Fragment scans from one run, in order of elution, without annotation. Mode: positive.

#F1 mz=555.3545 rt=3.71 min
{120.0817, 5}
{129.1015, 11}
{130.0858, 4}
{147.1113, 11}
{200.1379, 5}
{215.1381, 5}
{218.1470, 12}
{229.1523, 16}
{258.1434, 15}
{297.1527, 7}
{315.1660, 6}
{331.2326, 8}
{496.3551, 12}
{555.3525, 100}

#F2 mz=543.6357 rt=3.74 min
{120.0787, 33}
{129.0993, 33}
{169.0968, 58}
{188.0709, 52}
{199.1822, 40}
{201.1219, 44}
{215.1377, 53}
{229.1552, 66}
{249.1199, 47}
{277.1174, 36}
{298.1384, 73}
{316.1835, 38}
{411.2216, 37}
{543.6324, 100}

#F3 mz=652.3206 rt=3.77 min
{202.0809, 48}
{215.1397, 38}
{229.1543, 40}
{275.1357, 44}
{303.1277, 39}
{535.2180, 33}
{629.3348, 100}
{629.8336, 72}
{630.3344, 43}
{640.6379, 30}
{646.3135, 60}
{646.6513, 48}
{646.9840, 33}
{652.3196, 96}

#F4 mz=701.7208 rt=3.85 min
{215.1378, 11}
{229.1528, 8}
{243.1333, 8}
{271.1372, 14}
{384.2309, 7}
{426.2053, 7}
{431.2465, 9}
{472.2520, 6}
{490.2726, 6}
{638.7018, 8}
{695.7189, 12}
{699.3461, 7}
{699.4081, 7}
{701.7188, 100}

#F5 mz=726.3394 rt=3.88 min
{129.1034, 8}
{185.1630, 9}
{229.1545, 9}
{294.1773, 5}
{316.1110, 9}
{377.1450, 6}
{429.2041, 5}
{542.2339, 7}
{558.2357, 7}
{723.3183, 8}
{723.3726, 11}
{723.7034, 5}
{724.3649, 6}
{726.3387, 100}

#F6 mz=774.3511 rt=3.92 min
{86.0967, 14}
{158.0440, 16}
{231.0613, 27}
{273.0707, 27}
{326.1718, 12}
{370.0872, 11}
{388.0970, 100}
{389.0998, 23}
{473.1872, 38}
{501.1807, 84}
{502.1848, 20}
{572.2173, 50}
{573.2189, 18}
{643.2506, 15}

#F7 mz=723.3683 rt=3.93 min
{185.1646, 56}
{201.1230, 42}
{213.1558, 57}
{215.1397, 28}
{229.1536, 50}
{247.1332, 26}
{263.1384, 32}
{542.2739, 32}
{572.2236, 51}
{607.8116, 100}
{608.3237, 33}
{672.4313, 54}
{717.7008, 29}
{723.3699, 51}

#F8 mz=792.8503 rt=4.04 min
{229.1538, 100}
{230.1581, 14}
{245.0762, 3}
{263.1364, 5}
{455.1801, 7}
{559.2366, 9}
{584.2185, 5}
{585.3150, 4}
{699.2469, 13}
{700.2517, 4}
{787.3827, 3}
{789.4388, 3}

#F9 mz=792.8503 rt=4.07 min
{120.0804, 9}
{229.1538, 100}
{230.1575, 15}
{263.1354, 28}
{559.2441, 8}
{585.2314, 8}
{585.3078, 12}
{628.3277, 11}
{699.2405, 9}
{782.3383, 10}
{788.4299, 9}
{789.4230, 19}
{790.4084, 11}
{790.4615, 9}

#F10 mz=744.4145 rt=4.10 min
{263.1411, 11}
{272.1501, 13}
{473.2109, 10}
{568.3118, 9}
{588.3023, 21}
{614.3120, 10}
{632.3165, 10}
{672.3636, 10}
{727.4276, 9}
{741.3565, 9}
{741.4228, 12}
{742.3538, 16}
{742.4550, 21}
{744.4138, 100}

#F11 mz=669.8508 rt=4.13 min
{120.0785, 13}
{173.1245, 8}
{215.1317, 11}
{229.1528, 23}
{263.1384, 100}
{264.1417, 7}
{313.1495, 16}
{314.1652, 13}
{323.1745, 8}
{497.2530, 9}
{585.3046, 7}
{604.8034, 8}
{666.3400, 7}
{667.3476, 8}

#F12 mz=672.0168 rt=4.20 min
{212.1403, 17}
{215.1379, 12}
{229.1542, 16}
{263.1381, 100}
{264.1390, 27}
{314.1740, 11}
{323.1711, 45}
{324.1779, 20}
{448.7172, 18}
{533.3087, 25}
{585.3050, 20}
{604.3506, 11}
{669.3358, 12}
{669.3663, 12}

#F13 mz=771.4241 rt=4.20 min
{145.0988, 14}
{229.1551, 10}
{316.1491, 24}
{376.2277, 10}
{429.2390, 22}
{500.2665, 19}
{501.2742, 9}
{672.3579, 11}
{672.8528, 14}
{768.4020, 29}
{768.7352, 100}
{769.0710, 69}
{769.4066, 52}
{771.4249, 47}

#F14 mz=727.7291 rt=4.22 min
{186.0854, 17}
{187.1431, 100}
{215.1383, 58}
{263.1406, 27}
{415.2523, 74}
{562.3237, 47}
{597.3391, 32}
{615.3474, 36}
{725.3492, 25}
{725.3911, 33}
{725.7535, 18}
{725.8734, 16}
{726.1378, 22}
{727.7266, 58}

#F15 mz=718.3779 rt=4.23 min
{116.0690, 12}
{159.0892, 12}
{200.1382, 31}
{228.1360, 28}
{229.1526, 32}
{261.1579, 18}
{263.1376, 100}
{283.1311, 17}
{329.1815, 23}
{585.3083, 11}
{642.3422, 16}
{716.3145, 19}
{716.4093, 17}
{718.3824, 24}

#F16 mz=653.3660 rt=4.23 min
{120.0826, 58}
{136.0759, 28}
{166.0846, 25}
{215.1388, 24}
{230.0771, 37}
{263.1378, 39}
{349.1509, 40}
{377.1442, 100}
{436.7657, 26}
{491.2151, 26}
{524.2263, 23}
{592.8602, 31}
{650.3393, 22}
{651.8362, 23}

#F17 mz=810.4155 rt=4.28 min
{215.1351, 13}
{229.1563, 13}
{231.1729, 9}
{415.2564, 47}
{416.2569, 15}
{562.3172, 16}
{634.2619, 9}
{686.3256, 13}
{737.8702, 9}
{742.3699, 32}
{742.8676, 15}
{751.3557, 8}
{808.4017, 11}
{810.4128, 100}

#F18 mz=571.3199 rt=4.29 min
{86.0985, 22}
{120.0804, 27}
{129.1016, 87}
{199.1781, 22}
{229.1538, 34}
{230.1517, 29}
{242.1829, 23}
{249.1619, 23}
{258.1426, 100}
{259.1483, 31}
{265.1245, 21}
{265.1550, 32}
{277.1513, 24}
{538.7905, 22}

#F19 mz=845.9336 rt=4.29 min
{415.2515, 73}
{416.2569, 15}
{562.3251, 28}
{705.2781, 9}
{777.8865, 10}
{842.9520, 10}
{843.1290, 10}
{843.3837, 27}
{843.4421, 14}
{843.6299, 30}
{843.8799, 17}
{844.1298, 15}
{844.3759, 13}
{845.9336, 100}

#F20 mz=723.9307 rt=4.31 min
{187.1435, 48}
{189.1229, 23}
{215.1429, 17}
{229.1206, 22}
{229.1556, 100}
{230.1563, 17}
{316.1499, 95}
{401.2416, 25}
{425.7707, 36}
{429.2299, 100}
{430.2339, 32}
{509.8161, 54}
{510.3159, 22}
{723.9272, 85}

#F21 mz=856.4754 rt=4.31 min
{187.1450, 10}
{205.0806, 17}
{229.1589, 15}
{295.1721, 11}
{541.2679, 30}
{548.7497, 10}
{562.2953, 11}
{565.3342, 11}
{612.3088, 17}
{720.3271, 13}
{819.4596, 11}
{853.4346, 13}
{854.8193, 12}
{856.4820, 100}

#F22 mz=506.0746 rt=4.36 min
{86.0961, 44}
{110.0695, 30}
{120.0794, 43}
{129.1032, 44}
{143.1163, 35}
{157.0959, 20}
{171.1114, 26}
{187.1428, 100}
{199.1803, 22}
{201.1177, 30}
{215.1345, 33}
{226.1539, 39}
{240.1319, 23}
{263.1386, 37}

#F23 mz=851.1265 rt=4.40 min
{187.1436, 41}
{188.1508, 30}
{215.1406, 91}
{263.1051, 14}
{330.1606, 23}
{808.0122, 49}
{832.4413, 12}
{846.6779, 12}
{847.4464, 21}
{848.4503, 27}
{848.7935, 12}
{849.1274, 33}
{849.4517, 45}
{851.1316, 100}

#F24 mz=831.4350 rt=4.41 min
{215.1375, 28}
{487.2313, 13}
{584.8279, 27}
{600.3209, 22}
{601.3207, 13}
{615.3558, 13}
{665.3710, 22}
{714.8932, 14}
{729.3841, 15}
{785.0612, 13}
{828.4688, 22}
{829.4183, 23}
{829.4596, 22}
{831.4344, 100}

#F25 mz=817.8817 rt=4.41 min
{120.0799, 30}
{159.0892, 35}
{165.1005, 20}
{187.1423, 100}
{215.1393, 25}
{780.8729, 26}
{790.3739, 29}
{806.6552, 23}
{810.8697, 21}
{813.1321, 24}
{814.4598, 19}
{815.4310, 25}
{815.4769, 24}
{817.8914, 88}

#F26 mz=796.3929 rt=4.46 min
{169.1383, 10}
{197.1272, 14}
{213.0845, 34}
{229.1540, 100}
{230.1591, 9}
{279.1327, 11}
{437.2021, 45}
{438.2023, 14}
{486.2377, 9}
{492.2422, 14}
{568.2419, 23}
{569.2467, 12}
{572.2734, 24}
{714.8482, 9}

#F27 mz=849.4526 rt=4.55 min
{217.1238, 12}
{326.1686, 14}
{475.2553, 14}
{512.2626, 17}
{552.3342, 16}
{574.2817, 26}
{663.8533, 12}
{687.3585, 13}
{808.0016, 16}
{810.2411, 13}
{815.4614, 15}
{846.4520, 12}
{847.4487, 14}
{849.4563, 100}

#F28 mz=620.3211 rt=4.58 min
{120.0825, 12}
{129.0998, 21}
{188.1090, 15}
{207.1093, 77}
{208.1145, 13}
{235.1081, 100}
{236.1114, 15}
{288.1987, 12}
{302.1478, 21}
{334.1744, 23}
{503.2653, 24}
{546.2072, 12}
{564.3117, 25}
{620.3216, 24}

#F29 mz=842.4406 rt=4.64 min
{276.1347, 13}
{279.1691, 10}
{389.2184, 14}
{477.2414, 7}
{536.2840, 8}
{576.2976, 6}
{577.3081, 6}
{680.3352, 8}
{703.3571, 13}
{703.8561, 7}
{745.8977, 5}
{759.9041, 9}
{760.4056, 9}
{842.4401, 100}

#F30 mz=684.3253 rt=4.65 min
{120.0770, 25}
{129.1030, 10}
{132.0793, 10}
{159.0899, 12}
{203.0653, 25}
{229.1537, 20}
{247.1101, 100}
{248.1112, 13}
{263.1363, 10}
{342.2051, 17}
{343.2117, 9}
{566.2704, 10}
{593.3159, 9}
{682.3793, 13}

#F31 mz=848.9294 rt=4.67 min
{159.1121, 31}
{187.1059, 100}
{189.1275, 31}
{199.1052, 13}
{300.1883, 92}
{301.1895, 21}
{773.8828, 50}
{774.1339, 29}
{774.3847, 43}
{774.6252, 17}
{802.4158, 25}
{808.0020, 32}
{844.8988, 13}
{848.9280, 92}

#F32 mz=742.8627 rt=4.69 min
{246.0915, 18}
{247.0915, 6}
{288.2037, 8}
{333.1236, 16}
{417.2439, 9}
{435.1674, 7}
{480.1893, 6}
{677.3334, 10}
{677.4017, 6}
{733.8462, 6}
{734.3474, 11}
{734.8678, 7}
{735.3473, 6}
{742.8615, 100}

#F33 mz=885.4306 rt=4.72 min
{258.1106, 13}
{349.1490, 18}
{363.1560, 16}
{448.2122, 16}
{626.2854, 19}
{668.3343, 14}
{709.9073, 13}
{797.4017, 19}
{807.3969, 13}
{832.4097, 40}
{836.3862, 16}
{875.9346, 24}
{881.9629, 13}
{885.4298, 100}

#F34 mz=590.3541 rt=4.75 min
{200.1411, 15}
{201.1211, 35}
{202.0796, 13}
{212.1052, 16}
{213.1104, 13}
{229.1156, 80}
{342.2024, 100}
{343.2024, 15}
{441.2682, 40}
{442.2605, 59}
{443.2631, 18}
{509.2622, 23}
{511.2725, 15}
{544.7689, 14}

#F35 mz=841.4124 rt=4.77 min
{229.1526, 14}
{276.1168, 28}
{347.1543, 17}
{494.2591, 18}
{584.3048, 16}
{649.3558, 14}
{704.3516, 15}
{756.9001, 24}
{796.8926, 15}
{797.3890, 17}
{830.9351, 18}
{832.4077, 14}
{839.4510, 30}
{841.4146, 100}

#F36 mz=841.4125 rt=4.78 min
{120.0787, 13}
{174.0888, 9}
{215.1355, 8}
{276.1171, 23}
{342.1918, 10}
{347.1557, 11}
{349.1558, 20}
{494.2488, 7}
{704.3655, 8}
{797.3680, 10}
{797.8990, 13}
{837.2606, 8}
{839.1847, 8}
{841.4082, 100}

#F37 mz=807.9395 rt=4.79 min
{159.0933, 7}
{229.1559, 100}
{230.1543, 17}
{258.1410, 6}
{427.2321, 7}
{636.3102, 6}
{644.3185, 6}
{645.3358, 6}
{693.8658, 18}
{694.3541, 11}
{794.1354, 5}
{805.9404, 6}
{806.4324, 8}
{807.9467, 12}

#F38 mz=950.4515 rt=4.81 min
{206.1325, 7}
{279.1390, 7}
{434.1868, 9}
{811.6051, 8}
{836.4769, 7}
{841.8521, 7}
{860.2477, 7}
{907.8983, 7}
{914.8639, 7}
{934.3602, 7}
{947.7558, 7}
{947.9590, 7}
{948.4910, 10}
{950.4510, 100}

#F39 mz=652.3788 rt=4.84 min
{167.0788, 21}
{215.1179, 21}
{215.1375, 18}
{229.1519, 100}
{230.1526, 19}
{246.0927, 23}
{359.1756, 47}
{440.2826, 19}
{442.2677, 53}
{470.2971, 20}
{472.2558, 49}
{509.2707, 18}
{571.3239, 47}
{572.3273, 18}

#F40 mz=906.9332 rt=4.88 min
{187.0731, 8}
{347.1535, 7}
{709.6029, 7}
{736.0788, 8}
{769.3869, 8}
{769.8676, 12}
{787.3284, 7}
{826.3677, 9}
{848.6699, 8}
{856.6550, 8}
{894.4543, 7}
{894.6271, 7}
{903.4909, 8}
{906.9344, 100}

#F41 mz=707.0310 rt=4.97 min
{86.0954, 19}
{132.1010, 22}
{215.1404, 12}
{229.1216, 15}
{229.1551, 100}
{230.1599, 14}
{243.1336, 51}
{246.0843, 23}
{269.1398, 14}
{345.1605, 27}
{477.2778, 13}
{588.5254, 14}
{624.8779, 14}
{641.0400, 21}

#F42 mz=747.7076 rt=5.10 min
{104.0539, 12}
{184.0757, 15}
{246.0898, 19}
{333.1242, 18}
{435.1660, 8}
{480.1850, 8}
{605.5466, 9}
{660.3486, 16}
{703.3774, 19}
{739.3671, 7}
{741.6951, 12}
{742.0261, 12}
{744.6821, 8}
{747.7148, 100}

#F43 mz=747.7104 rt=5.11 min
{104.0536, 28}
{229.0610, 14}
{246.0901, 73}
{333.1216, 38}
{435.1779, 27}
{462.1771, 14}
{480.1926, 15}
{579.2512, 13}
{703.3743, 18}
{741.3638, 13}
{741.7009, 25}
{742.0385, 32}
{742.3672, 12}
{747.7058, 100}

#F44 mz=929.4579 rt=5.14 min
{184.0769, 7}
{345.1926, 11}
{366.1420, 13}
{373.1919, 9}
{504.2336, 14}
{564.3334, 9}
{565.3317, 8}
{567.3205, 9}
{776.9078, 8}
{836.4370, 7}
{858.1225, 8}
{900.4633, 9}
{920.9490, 8}
{929.4529, 100}

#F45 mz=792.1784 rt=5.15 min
{115.0887, 6}
{393.1942, 6}
{418.7285, 6}
{501.2711, 7}
{520.5850, 7}
{604.5452, 6}
{605.5490, 100}
{606.5519, 31}
{620.5742, 6}
{750.1123, 8}
{787.8960, 7}
{788.4216, 6}
{790.4348, 7}
{790.5486, 8}

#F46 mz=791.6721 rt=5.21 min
{157.1386, 5}
{243.1092, 5}
{449.7386, 5}
{530.1850, 5}
{545.8578, 4}
{585.9889, 5}
{605.5502, 100}
{606.5476, 33}
{607.5527, 13}
{633.9730, 4}
{663.3806, 5}
{765.1086, 4}
{788.6144, 7}
{790.1023, 9}

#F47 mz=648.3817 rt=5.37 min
{147.1136, 6}
{207.1189, 6}
{229.1560, 100}
{287.1358, 6}
{315.1688, 16}
{321.1517, 7}
{383.2074, 7}
{442.0711, 6}
{457.2767, 7}
{470.2500, 8}
{484.0603, 7}
{534.7971, 6}
{594.3011, 12}
{598.3513, 11}

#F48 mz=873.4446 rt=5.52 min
{175.0893, 10}
{260.1034, 13}
{345.1938, 23}
{373.1891, 39}
{504.2358, 10}
{601.3288, 8}
{772.7409, 7}
{799.0849, 7}
{866.0889, 9}
{870.6284, 7}
{871.4393, 77}
{871.6365, 7}
{871.7703, 100}
{873.4363, 19}

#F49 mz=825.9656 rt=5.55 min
{234.1340, 36}
{306.1447, 33}
{390.1831, 43}
{434.2449, 100}
{435.2451, 29}
{519.2190, 27}
{547.3276, 34}
{646.3953, 57}
{666.2925, 29}
{673.8981, 34}
{695.4044, 30}
{738.9127, 30}
{759.4775, 73}
{760.4818, 28}

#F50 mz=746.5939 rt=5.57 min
{184.0745, 100}
{185.0899, 9}
{267.1144, 14}
{361.2775, 9}
{535.7935, 9}
{605.5500, 63}
{606.5336, 10}
{607.5501, 20}
{702.9496, 10}
{719.9061, 11}
{720.0530, 11}
{743.4074, 22}
{743.6673, 32}
{746.6029, 15}

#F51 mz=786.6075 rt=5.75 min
{184.0732, 27}
{185.0727, 5}
{352.2775, 6}
{354.3004, 4}
{603.5336, 31}
{603.6139, 4}
{604.5452, 6}
{605.5507, 100}
{606.5455, 18}
{620.3771, 4}
{682.9702, 4}
{743.4008, 4}
{784.9329, 4}
{786.5984, 12}

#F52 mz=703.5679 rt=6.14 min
{119.0847, 7}
{135.1158, 3}
{184.0721, 100}
{185.0768, 7}
{195.1185, 3}
{308.2906, 3}
{337.2745, 7}
{338.2791, 5}
{339.2830, 24}
{340.2916, 9}
{415.2041, 4}
{437.1870, 15}
{438.1931, 9}
{563.5298, 6}

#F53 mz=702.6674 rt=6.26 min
{184.0722, 100}
{185.0746, 6}
{255.0960, 7}
{273.1096, 6}
{279.2666, 6}
{337.2765, 8}
{339.2872, 36}
{364.2624, 17}
{386.1919, 4}
{512.2372, 5}
{515.2314, 5}
{561.5236, 10}
{563.5414, 9}
{659.3104, 7}

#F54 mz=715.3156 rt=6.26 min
{86.0960, 8}
{184.0710, 12}
{317.8922, 6}
{339.2876, 32}
{378.2703, 15}
{425.2141, 7}
{437.1938, 6}
{577.5274, 10}
{586.7259, 6}
{693.7859, 7}
{695.3483, 7}
{697.7296, 9}
{709.6714, 6}
{715.3156, 100}

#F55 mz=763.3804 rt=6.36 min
{184.0720, 100}
{187.1424, 14}
{196.0610, 9}
{204.0832, 10}
{215.1364, 9}
{216.1436, 8}
{274.0943, 10}
{292.1066, 8}
{577.5143, 41}
{578.5138, 9}
{579.5298, 14}
{705.3419, 9}
{760.5902, 35}
{761.5885, 22}

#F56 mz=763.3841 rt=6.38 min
{184.0721, 100}
{185.0760, 13}
{187.1424, 19}
{215.1351, 15}
{274.0931, 12}
{366.1382, 20}
{520.5016, 9}
{577.5143, 39}
{578.5170, 8}
{579.5352, 24}
{580.5289, 9}
{619.6035, 9}
{760.5852, 26}
{761.5887, 19}

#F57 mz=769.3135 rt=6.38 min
{101.0704, 9}
{184.0744, 100}
{204.1171, 7}
{363.2920, 7}
{505.1380, 7}
{587.3636, 8}
{605.5613, 10}
{627.5350, 17}
{628.5297, 7}
{663.7676, 8}
{709.5220, 7}
{762.2391, 7}
{767.7621, 8}
{769.3115, 12}

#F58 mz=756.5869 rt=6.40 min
{120.0788, 15}
{123.1135, 18}
{135.1137, 14}
{136.0732, 39}
{184.0701, 100}
{187.1433, 49}
{215.1410, 21}
{274.0951, 16}
{337.2795, 29}
{338.2699, 17}
{339.2845, 30}
{363.2878, 25}
{613.5577, 31}
{614.5567, 19}

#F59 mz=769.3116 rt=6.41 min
{101.0721, 7}
{184.0731, 100}
{187.1421, 6}
{363.2865, 6}
{395.1592, 7}
{397.1819, 7}
{437.1885, 6}
{453.2706, 5}
{586.5389, 7}
{625.5096, 5}
{627.5377, 20}
{628.5337, 14}
{629.5439, 8}
{631.5566, 7}

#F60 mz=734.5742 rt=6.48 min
{141.1575, 6}
{184.0728, 100}
{185.0765, 12}
{307.2973, 5}
{318.2946, 5}
{339.2905, 23}
{340.2939, 13}
{341.2948, 7}
{437.1932, 12}
{438.2088, 6}
{449.2488, 6}
{591.5801, 9}
{592.5646, 7}
{644.3411, 6}

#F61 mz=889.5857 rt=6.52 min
{264.2627, 19}
{283.0174, 29}
{339.2961, 11}
{341.2988, 11}
{477.2195, 10}
{548.5292, 16}
{626.5264, 9}
{627.4952, 13}
{627.5355, 56}
{628.5428, 19}
{629.5489, 100}
{630.5520, 24}
{631.5746, 15}
{872.6368, 11}

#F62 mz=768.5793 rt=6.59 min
{184.0727, 100}
{227.0918, 5}
{339.2785, 6}
{361.2692, 5}
{413.2836, 6}
{579.5333, 7}
{580.5229, 5}
{625.5493, 6}
{627.5311, 15}
{628.5280, 12}
{689.9473, 7}
{725.4932, 5}
{766.5337, 6}
{768.5715, 25}

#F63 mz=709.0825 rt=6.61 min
{129.0477, 9}
{157.0826, 11}
{184.0718, 100}
{185.0763, 26}
{186.0741, 12}
{231.2053, 10}
{340.3221, 9}
{351.1003, 12}
{382.2645, 20}
{479.7600, 10}
{564.5397, 9}
{565.5436, 15}
{619.6627, 12}
{706.5267, 14}

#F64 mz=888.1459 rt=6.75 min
{184.0728, 16}
{283.0140, 16}
{454.2876, 31}
{548.5406, 22}
{605.5439, 10}
{625.5342, 17}
{626.5189, 12}
{627.5287, 57}
{628.5379, 24}
{629.5479, 100}
{630.5539, 54}
{631.5621, 29}
{885.5516, 17}
{886.6228, 12}

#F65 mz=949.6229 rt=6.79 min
{104.1046, 5}
{167.0026, 4}
{184.0774, 5}
{459.2414, 5}
{496.3386, 100}
{497.3416, 31}
{518.3204, 17}
{519.3176, 6}
{520.3344, 4}
{561.8104, 4}
{604.5970, 9}
{605.6031, 7}
{713.8747, 4}
{778.0138, 4}

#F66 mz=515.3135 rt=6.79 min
{86.0969, 3}
{104.1066, 34}
{146.9832, 4}
{307.1167, 3}
{313.2716, 5}
{449.2002, 5}
{459.2468, 100}
{460.2498, 10}
{478.3293, 5}
{485.7758, 6}
{515.3108, 10}

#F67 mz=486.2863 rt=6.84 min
{89.0611, 5}
{95.0864, 5}
{97.0670, 4}
{98.9822, 13}
{105.0740, 5}
{155.0104, 11}
{167.1403, 4}
{173.0179, 15}
{184.0745, 8}
{239.2318, 4}
{255.1477, 4}
{313.2712, 100}
{313.3176, 5}
{314.2722, 11}

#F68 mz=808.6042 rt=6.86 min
{184.0731, 100}
{185.0756, 6}
{207.9977, 17}
{265.2577, 5}
{337.2719, 11}
{361.2742, 6}
{388.3046, 3}
{389.2945, 3}
{605.5546, 12}
{627.5349, 12}
{749.5069, 3}

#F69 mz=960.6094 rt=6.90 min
{308.2948, 3}
{339.2892, 28}
{340.2886, 5}
{419.2575, 4}
{462.2973, 17}
{463.3034, 7}
{480.3058, 100}
{481.3119, 33}
{482.3069, 3}
{482.3588, 19}
{483.3644, 4}

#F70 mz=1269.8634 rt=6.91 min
{184.0743, 5}
{339.2831, 6}
{341.2925, 4}
{462.2976, 10}
{480.3058, 100}
{481.3104, 26}
{482.3599, 10}
{522.3638, 3}
{605.5508, 18}
{606.5540, 5}
{788.5433, 3}
{788.6191, 8}
{790.5562, 16}
{791.5554, 6}

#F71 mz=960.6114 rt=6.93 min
{184.0772, 5}
{339.2878, 18}
{340.2891, 8}
{438.2916, 7}
{462.2962, 16}
{480.3047, 56}
{481.3128, 19}
{482.3579, 99}
{483.3620, 42}
{504.3477, 5}
{522.3526, 100}
{522.4146, 6}
{523.3550, 36}
{544.3384, 9}

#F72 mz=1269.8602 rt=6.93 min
{438.2967, 15}
{462.2942, 15}
{480.3092, 100}
{481.3086, 18}
{482.3600, 56}
{483.3610, 23}
{522.3550, 43}
{523.3552, 15}
{605.5485, 28}
{606.5452, 19}
{788.5346, 9}
{788.6114, 9}
{794.6015, 9}
{1267.9509, 13}

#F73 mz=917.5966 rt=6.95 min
{104.1077, 37}
{339.2860, 39}
{438.2975, 31}
{480.3108, 68}
{481.3179, 18}
{482.2552, 10}
{482.3073, 11}
{482.3585, 100}
{483.3627, 28}
{522.3510, 11}
{544.3358, 55}
{545.3367, 25}
{656.5621, 11}
{657.5528, 15}

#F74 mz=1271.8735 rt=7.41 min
{184.0708, 4}
{341.2968, 8}
{464.3133, 12}
{482.3221, 100}
{483.3262, 24}
{484.3246, 4}
{605.5488, 15}
{606.5462, 8}
{786.6112, 4}
{787.6042, 7}
{788.6128, 7}
{789.6171, 4}
{790.5511, 13}
{791.5724, 4}

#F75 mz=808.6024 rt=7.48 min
{184.0722, 100}
{207.9981, 12}
{337.2723, 8}
{361.2742, 16}
{389.3073, 4}
{605.5533, 7}
{625.5165, 4}
{627.5328, 7}
{667.6010, 4}
{808.5937, 4}

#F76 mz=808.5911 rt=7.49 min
{164.0082, 3}
{184.0733, 100}
{207.9982, 21}
{337.2734, 14}
{338.2752, 4}
{341.3062, 4}
{361.2767, 7}
{361.3448, 4}
{362.2754, 4}
{363.2876, 4}
{389.3027, 4}
{605.5494, 7}
{627.5325, 6}
{667.6056, 4}

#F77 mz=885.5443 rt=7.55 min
{184.0706, 100}
{185.0740, 15}
{283.0158, 40}
{339.2884, 29}
{340.2885, 13}
{605.5443, 29}
{606.5480, 28}
{625.5157, 86}
{626.5167, 16}
{627.5295, 35}
{628.5350, 15}
{629.5403, 59}
{883.5384, 21}
{885.5500, 15}

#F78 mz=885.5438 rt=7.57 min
{105.0730, 13}
{184.0719, 100}
{283.0185, 23}
{339.2868, 14}
{341.2970, 19}
{604.5496, 13}
{605.5596, 22}
{625.5171, 48}
{626.5142, 28}
{627.5358, 51}
{628.5315, 38}
{629.5471, 49}
{881.7112, 14}
{883.7266, 18}

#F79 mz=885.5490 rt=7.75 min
{184.0725, 100}
{185.0766, 13}
{283.0183, 40}
{339.2971, 11}
{341.2993, 17}
{605.5527, 10}
{606.5485, 8}
{625.5204, 48}
{626.5186, 21}
{627.5330, 48}
{628.5414, 11}
{629.5583, 19}
{882.7202, 19}
{885.5543, 13}

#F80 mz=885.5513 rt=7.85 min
{184.0726, 100}
{185.0743, 10}
{283.0175, 31}
{341.2961, 12}
{342.3041, 12}
{361.2716, 10}
{605.5530, 14}
{625.5161, 64}
{626.5195, 25}
{627.5360, 64}
{628.5355, 17}
{629.5485, 48}
{882.7250, 12}
{883.7175, 11}

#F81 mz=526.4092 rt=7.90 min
{95.0869, 5}
{102.0896, 12}
{115.0364, 6}
{123.1166, 18}
{180.0766, 4}
{184.0736, 9}
{255.2298, 39}
{256.2298, 9}
{267.1198, 4}
{312.2885, 100}
{313.2922, 26}
{341.2989, 4}
{354.2930, 4}
{526.4102, 9}

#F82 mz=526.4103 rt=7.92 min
{102.0889, 14}
{115.0395, 7}
{123.1145, 8}
{211.2043, 5}
{255.2300, 38}
{256.2337, 10}
{277.1363, 6}
{312.2888, 100}
{313.2910, 23}
{327.2014, 9}
{339.3044, 4}
{341.3046, 7}
{342.3059, 5}
{526.4061, 14}

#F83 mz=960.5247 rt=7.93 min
{120.0819, 13}
{237.1229, 100}
{238.1269, 24}
{466.1981, 10}
{577.3160, 8}
{617.8608, 8}
{683.2983, 12}
{684.3232, 12}
{693.3376, 9}
{770.5931, 15}
{798.0478, 8}
{843.3439, 8}
{955.5441, 8}
{956.0182, 9}

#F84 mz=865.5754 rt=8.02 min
{97.1074, 8}
{184.0709, 49}
{242.1460, 8}
{246.2323, 14}
{264.2649, 11}
{342.2968, 9}
{589.5783, 8}
{601.5154, 8}
{602.5211, 29}
{603.5306, 69}
{604.5248, 19}
{605.5509, 100}
{606.5521, 31}
{779.9206, 7}

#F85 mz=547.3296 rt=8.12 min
{147.0990, 5}
{184.0706, 9}
{211.1434, 6}
{263.0528, 7}
{319.1066, 43}
{372.2733, 6}
{375.1703, 100}
{376.1716, 13}
{377.1781, 6}
{378.1818, 6}
{431.2302, 23}
{432.2554, 7}
{487.3081, 12}
{488.3051, 6}

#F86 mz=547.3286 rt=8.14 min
{109.1023, 5}
{184.0739, 10}
{319.1102, 35}
{320.1078, 11}
{375.1712, 100}
{376.1737, 43}
{391.1358, 4}
{391.3708, 5}
{431.2330, 40}
{432.2364, 10}
{433.2435, 5}
{487.3156, 9}
{488.3091, 6}
{509.2842, 5}

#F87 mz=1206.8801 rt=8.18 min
{184.0719, 52}
{339.2882, 6}
{605.5419, 11}
{718.5657, 29}
{719.5801, 14}
{720.5887, 100}
{721.5916, 33}
{722.5970, 9}
{760.5870, 5}
{768.5871, 9}
{772.6025, 6}
{773.6127, 5}
{808.6618, 6}
{857.5540, 6}

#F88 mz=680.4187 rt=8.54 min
{125.0021, 11}
{169.0898, 8}
{184.0730, 100}
{293.1311, 6}
{495.2638, 30}
{551.3282, 22}
{552.3343, 14}
{562.4254, 7}
{607.3889, 28}
{609.3881, 8}
{663.4490, 18}
{663.5029, 7}
{677.3924, 9}
{680.4192, 97}

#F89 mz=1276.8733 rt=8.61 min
{184.0723, 32}
{184.1135, 3}
{742.5818, 12}
{743.5629, 3}
{744.5903, 54}
{745.5945, 22}
{746.6006, 100}
{747.6128, 42}
{748.6183, 25}
{749.6229, 8}
{766.5715, 4}
{769.5875, 4}
{773.6358, 3}
{797.6339, 3}

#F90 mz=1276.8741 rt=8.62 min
{184.0733, 19}
{720.5878, 4}
{743.5624, 4}
{744.5867, 44}
{744.6813, 3}
{745.5817, 14}
{746.6008, 100}
{747.6080, 38}
{748.6116, 13}
{768.5850, 4}
{772.6235, 3}
{788.6094, 3}
{810.6017, 4}

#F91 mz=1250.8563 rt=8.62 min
{184.0732, 39}
{718.5693, 16}
{719.5666, 10}
{720.5853, 100}
{721.5955, 28}
{722.5850, 8}
{742.5834, 5}
{744.6157, 6}
{746.6174, 13}
{770.6533, 7}
{786.6058, 7}
{788.6053, 8}
{792.5926, 7}
{794.5947, 5}

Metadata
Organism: Homo sapiens
Acquired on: maXis
Study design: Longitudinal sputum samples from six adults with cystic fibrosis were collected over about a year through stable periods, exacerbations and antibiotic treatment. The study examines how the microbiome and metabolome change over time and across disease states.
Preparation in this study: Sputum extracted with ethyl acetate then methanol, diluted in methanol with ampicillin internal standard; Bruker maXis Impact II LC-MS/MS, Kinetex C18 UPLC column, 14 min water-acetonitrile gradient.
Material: sputum
Clinical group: cystic fibrosis
Method: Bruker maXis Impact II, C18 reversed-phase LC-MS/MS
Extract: ethyl acetate and methanol
Data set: Longitudinal CF Sputum Samples
MassIVE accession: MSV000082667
